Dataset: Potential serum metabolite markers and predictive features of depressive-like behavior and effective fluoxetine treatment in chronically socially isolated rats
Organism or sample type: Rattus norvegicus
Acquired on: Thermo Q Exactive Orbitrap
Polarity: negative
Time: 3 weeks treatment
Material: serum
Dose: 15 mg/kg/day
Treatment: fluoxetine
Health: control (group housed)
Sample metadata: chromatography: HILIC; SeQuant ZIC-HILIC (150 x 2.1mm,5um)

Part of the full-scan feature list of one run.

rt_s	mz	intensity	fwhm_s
1385	268.952	1.0e4	60
1389	187.862	2.1e5	103
1389	180.918	9.0e4	73
1389	302.942	1.5e4	73
1389	201.927	9.5e3	50
1392	161.877	4.1e4	83
1392	256.937	2.1e4	70
1392	185.866	1.4e4	86
1392	346.968	9.8e3	83
1392	162.050	9.1e3	86
1395	91.029	2.2e5	13
1395	189.859	1.3e5	106
1395	89.035	3.3e4	63
1395	368.950	1.1e4	86
1395	126.906	1.1e4	103
1395	237.904	9.1e3	123
1399	118.905	2.3e5	27
1399	324.924	2.1e4	93
1399	129.020	2.0e4	17
1399	218.891	1.1e4	73
1399	394.890	8.9e3	80
1399	138.029	8.4e3	37
1402	129.057	3.4e5	60
1402	75.009	3.2e5	40
1402	116.908	2.7e5	80
1402	164.837	2.1e5	50
1402	73.971	8.6e4	292
1402	183.849	5.9e4	43
1402	221.013	1.1e4	60
1402	304.025	8.8e3	215
1402	118.060	8.1e3	50
1405	155.875	1.9e5	317
1405	131.073	1.1e5	320
1405	145.052	4.2e4	189
1405	162.895	3.6e4	492
1405	185.846	3.5e4	50
1405	129.937	1.0e4	109
1405	178.844	8.6e3	53
1409	89.003	5.7e4	40
1409	158.848	5.1e4	47
1409	178.978	1.5e4	110
1409	173.119	9.2e3	376
1409	172.099	8.1e3	340
1412	86.000	1.3e5	17
1412	190.950	9.2e3	83
1412	197.023	8.3e3	47
1415	118.905	2.6e5	23
1415	201.039	8.3e4	253
1419	174.003	1.7e5	172
1419	120.902	8.8e4	63
1419	129.021	2.1e4	149
1419	292.986	1.2e4	260
1419	337.013	1.1e4	139
1419	94.040	1.0e4	280
1419	80.917	9.4e3	216
1422	84.944	1.5e4	185
1422	286.969	8.8e3	50
1425	61.988	4.2e5	30
1425	188.057	1.4e4	66
1425	186.046	8.1e3	186
1429	89.016	3.8e4	63
1429	185.013	8.1e3	46
1432	117.057	9.5e4	233
1432	100.954	7.9e3	17
1435	89.048	6.1e4	30
1435	89.002	4.5e4	13
1435	77.016	1.5e4	20
1438	75.009	3.2e5	20
1438	90.020	4.2e4	910
1442	154.951	8.0e3	33
1445	203.869	9.8e3	23
1448	75.009	3.2e5	13
1448	91.029	2.2e5	56
1448	186.915	1.3e5	33
1448	224.889	1.1e5	40
1448	188.912	1.1e5	36
1448	180.863	6.9e4	36
1448	200.920	6.0e4	36
1448	190.911	4.9e4	30
1448	202.919	4.3e4	36
1448	158.929	3.1e4	33
1448	72.993	2.8e4	192
1448	110.944	2.8e4	33
1448	182.860	2.2e4	40
1448	192.908	1.4e4	40
1448	201.872	1.4e4	40
1448	245.898	1.2e4	40
1448	114.940	1.1e4	36
1448	196.944	1.0e4	40
1448	247.894	1.0e4	33
1448	157.932	8.0e3	33
1448	298.758	7.8e3	23
1452	222.892	9.1e4	36
1452	198.923	8.9e4	36
1452	136.873	7.2e4	40
1452	154.934	6.7e4	36
1452	89.003	6.1e4	13
1452	138.872	1.8e4	33
1452	222.873	1.6e4	30
1452	89.007	1.4e4	76
1452	188.895	9.6e3	43
1452	144.905	9.4e3	20
1455	134.876	6.2e4	36
1455	138.870	1.8e4	33
1455	152.955	1.2e4	30
1455	220.876	8.9e3	36
1458	129.057	3.5e5	36
1458	116.908	2.6e5	50
1458	92.975	7.8e4	688
1458	89.002	4.1e4	13
1458	228.884	2.4e4	40
1458	201.849	2.2e4	36
1458	112.941	1.7e4	33
1458	77.015	1.2e4	20
1458	89.042	1.2e4	69
1458	189.913	1.0e4	36
1458	264.797	8.9e3	43
1458	165.031	8.1e3	40
1462	128.934	3.2e5	394
1462	174.830	1.8e5	49
1462	197.853	9.5e4	40
1462	195.856	7.6e4	40
1462	193.840	7.0e4	40
1462	176.827	6.1e4	49
1462	191.843	5.7e4	43
1462	178.866	5.6e4	36
1462	156.931	3.7e4	36
1462	94.973	3.0e4	572
1462	135.077	1.9e4	714
1462	184.858	1.6e4	30
1462	140.869	1.3e4	36
1462	197.836	1.3e4	36
1462	262.799	1.3e4	33
1462	123.029	1.0e4	307
1462	201.921	1.0e4	30
1462	216.781	8.9e3	26
1462	112.053	8.4e3	162
1465	89.035	4.1e4	53
1465	175.829	1.3e4	53
1465	129.032	1.1e4	99
1465	232.920	1.0e4	33
1465	176.844	8.3e3	79
1465	243.968	7.9e3	59
1468	116.908	2.5e5	53
1468	101.025	1.5e5	274
1471	77.016	1.5e4	56
1478	86.000	1.4e5	26
1478	120.902	8.1e4	20
1478	269.025	1.1e4	53
1478	169.088	8.9e3	225
1481	129.057	3.2e5	26
1481	225.000	2.3e4	260
1485	112.005	8.3e3	207
1488	126.937	4.6e5	50
1488	118.905	2.4e5	17
1488	66.010	4.2e4	116
1491	120.902	7.3e4	20
1491	130.876	9.9e3	89
1495	89.034	3.8e4	13
1495	145.943	3.7e4	56
1495	140.987	3.0e4	234
1498	91.029	1.8e5	13
1498	189.932	9.4e4	56
1498	89.047	6.5e4	46
1498	233.958	1.0e4	60
1498	139.005	8.7e3	36
1498	101.953	8.2e3	46
1501	187.843	1.2e4	43
1504	129.057	2.6e5	30
1504	118.905	1.9e5	23
1504	94.006	1.1e4	73
1511	89.035	2.1e4	53
1518	89.048	4.0e4	20
1521	75.009	2.8e5	23
1521	148.992	8.2e3	76
1524	103.041	3.4e5	56
1524	129.057	2.8e5	13
1524	89.043	1.0e4	17
1524	180.925	8.8e3	113
1531	146.940	2.8e5	73
1531	86.000	1.8e5	66
1538	126.937	3.3e5	33
1538	129.057	2.6e5	33
1538	89.035	3.7e4	33
1541	89.048	6.1e4	73
1544	89.002	4.9e4	27
1548	300.963	1.4e4	113
1548	77.016	1.1e4	33
1551	66.010	5.8e4	66
1561	120.902	4.2e4	30
1564	75.009	2.7e5	17
1564	129.057	2.6e5	50
1564	91.029	1.7e5	84
1564	116.908	1.4e5	37
1564	118.905	1.4e5	23
1564	135.972	2.7e4	344
1567	89.047	4.8e4	27
1567	89.015	3.6e4	20
1567	229.953	1.1e4	126
1571	158.016	9.1e3	280
1574	75.009	2.6e5	30
1574	66.010	6.1e4	20
1574	123.903	1.0e4	160
1578	103.041	2.9e5	23
1578	185.846	4.2e4	167
1581	126.937	3.2e5	50
1581	86.000	2.4e5	40
1581	183.849	6.7e4	160
1581	89.017	3.2e4	17
1584	66.010	7.1e4	27
1584	89.048	4.5e4	40
1584	386.841	1.0e4	90
1588	118.905	1.4e5	17
1591	89.034	3.2e4	27
1591	190.950	8.3e3	224
1594	77.016	1.1e4	30
1601	89.048	3.8e4	23
1601	212.865	8.9e3	90
1608	235.926	4.2e4	14
1608	210.868	2.5e4	90
1608	186.898	2.3e4	151
1608	77.016	8.6e3	34
1611	89.047	3.9e4	14
1615	208.935	8.3e3	61
1618	116.930	8.5e4	17
1621	118.905	1.3e5	54
1621	206.790	1.1e4	104
1625	141.869	2.9e5	57
1625	75.009	2.6e5	47
1625	86.000	2.4e5	50
1625	129.057	2.2e5	50
1625	158.848	1.2e5	158
1625	66.010	7.4e4	30
1625	148.981	1.8e4	189
1625	171.948	1.2e4	172
1625	149.998	9.7e3	50
1625	215.881	8.2e3	134
1625	154.997	7.8e3	34
1628	132.869	2.7e5	44
1628	159.880	2.4e5	107
1628	185.866	6.9e4	151
1628	166.834	6.3e4	155
1628	160.850	1.1e4	97
1631	146.984	5.2e4	434
1631	157.884	1.6e4	138
1635	165.837	1.3e4	148
1638	126.937	2.9e5	71
1638	235.926	4.9e4	14
1638	89.015	2.3e4	54
1641	103.041	2.1e5	37
1641	89.048	4.4e4	24
1641	187.872	8.5e3	97
1645	161.877	1.5e5	151
1645	89.034	3.2e4	17
1645	163.874	2.2e4	141
1645	160.836	1.2e4	124
1645	162.833	1.2e4	148
1645	315.833	1.2e4	84
1645	214.971	9.3e3	44
1651	83.025	9.2e4	44
1651	160.837	9.9e3	34
1655	89.047	3.6e4	13
1655	138.032	3.0e4	236
1655	205.840	1.4e4	118
1658	143.866	2.1e5	84
1658	116.908	1.3e5	44
1658	124.892	2.6e4	131
1658	317.830	8.7e3	81
1662	168.888	1.9e4	138
1665	77.016	8.5e3	44
1668	66.010	9.1e4	37
1668	89.048	3.5e4	17
1668	212.885	1.3e4	101
1672	162.847	1.1e4	81
1675	188.862	2.9e4	138
1675	127.871	2.7e4	141
1678	86.000	2.4e5	57
1682	89.035	1.6e4	37
1688	141.869	3.6e5	64
1688	214.881	2.4e5	104
1688	143.866	2.2e5	57
1688	132.869	2.1e5	30
1688	122.895	9.3e4	104
1688	216.877	6.2e4	141
1688	221.843	4.4e4	94
1688	126.021	2.9e4	37
1688	139.874	2.7e4	111
1688	207.837	1.5e4	114
1688	261.813	1.5e4	101
1688	183.899	1.4e4	202
1692	253.827	2.3e4	84
1692	241.899	2.1e4	91
1692	222.830	1.9e4	81
1692	207.919	1.4e4	101
1692	188.895	9.5e3	61
1692	260.816	9.1e3	71
1695	126.937	2.3e5	20
1695	137.026	3.1e4	30
1695	89.002	2.1e4	17
1695	186.865	1.0e4	95
1695	89.008	9.1e3	30
1705	125.874	4.3e4	145
1705	89.034	2.5e4	40
1709	141.869	3.0e5	27
1709	129.057	1.7e5	54
1709	219.846	5.6e4	104
1709	243.899	4.0e4	84
1709	138.032	3.2e4	54
1709	89.047	3.2e4	17
1709	258.819	2.8e4	87
1709	256.822	2.8e4	74
1709	188.913	8.2e3	57
1709	223.840	7.8e3	108
1712	255.822	3.6e5	104
1712	257.819	3.5e5	104
1712	86.000	3.0e5	44
1712	259.816	1.1e5	108
1712	163.909	3.4e4	181
1712	89.016	2.6e4	51
1712	245.895	1.5e4	84
1712	323.735	1.1e4	61
1712	136.911	8.0e3	131
1712	89.011	8.0e3	30
1715	92.035	4.6e5	30
1715	132.869	1.8e5	44
1715	118.905	1.2e5	30
1715	83.025	1.0e5	57
1715	66.010	1.0e5	54
1715	201.803	9.6e4	57
1715	178.881	7.7e4	77
1715	193.816	4.5e4	64
1715	180.880	3.0e4	104
1715	224.827	2.2e4	57
1715	165.907	1.9e4	165
1715	213.890	1.5e4	54
1715	185.896	9.0e3	185
1715	240.979	8.1e3	81
1719	89.047	3.3e4	30
1719	320.842	8.5e3	128
1729	119.948	1.7e5	94
1732	216.881	1.0e4	82
1736	89.028	1.2e5	41
1736	66.010	1.0e5	20
1736	83.025	9.9e4	10
1739	218.877	9.1e3	95
1746	116.908	1.4e5	64
1746	89.048	2.1e4	34
1749	75.009	1.4e5	37
1749	118.905	1.2e5	20
1749	89.022	1.0e5	69
1749	115.922	4.1e4	44
1749	89.003	2.2e4	83
1749	159.846	1.0e4	156
1753	90.028	4.5e5	30
1756	89.034	1.6e4	54
1763	116.908	1.7e5	17
1763	129.057	1.1e5	37
1766	83.026	1.0e5	48
1766	66.010	9.3e4	52
1766	94.926	7.9e4	91
1766	230.997	2.5e4	134
1766	140.987	1.0e4	76
1773	116.908	1.3e5	21
1773	75.009	1.2e5	14
1773	115.922	5.2e4	27
1773	89.034	2.0e4	38
1780	87.009	3.8e5	14
1783	116.930	1.2e5	208
1783	121.945	7.1e4	105
1787	129.057	8.6e4	45
1787	89.036	1.3e4	17
1790	92.035	2.5e5	53
1790	75.009	1.1e5	38
1794	87.009	3.3e5	14
1794	116.908	1.2e5	17
1794	115.922	5.8e4	17
1797	83.026	7.8e4	14
1797	162.843	7.8e3	95
1801	126.937	1.9e5	21
1804	138.032	3.4e4	76
1804	152.885	1.2e4	211
1808	118.906	1.2e5	21
1811	92.929	1.6e5	106
1815	115.922	8.6e4	21
1818	91.004	4.8e5	60
1818	83.026	1.0e5	28
1818	66.010	9.5e4	46
1818	134.896	8.5e4	25
1818	150.888	1.2e4	232
1818	89.034	1.0e4	25
1822	94.926	1.0e5	56
1829	89.002	1.3e4	14
1833	86.000	2.8e5	46
1833	83.025	9.8e4	14
1833	89.034	1.7e4	35
1833	89.004	1.3e4	32
1836	87.009	3.4e5	46
1836	75.009	1.1e5	28
1836	115.922	1.0e5	25
1836	129.057	8.1e4	35
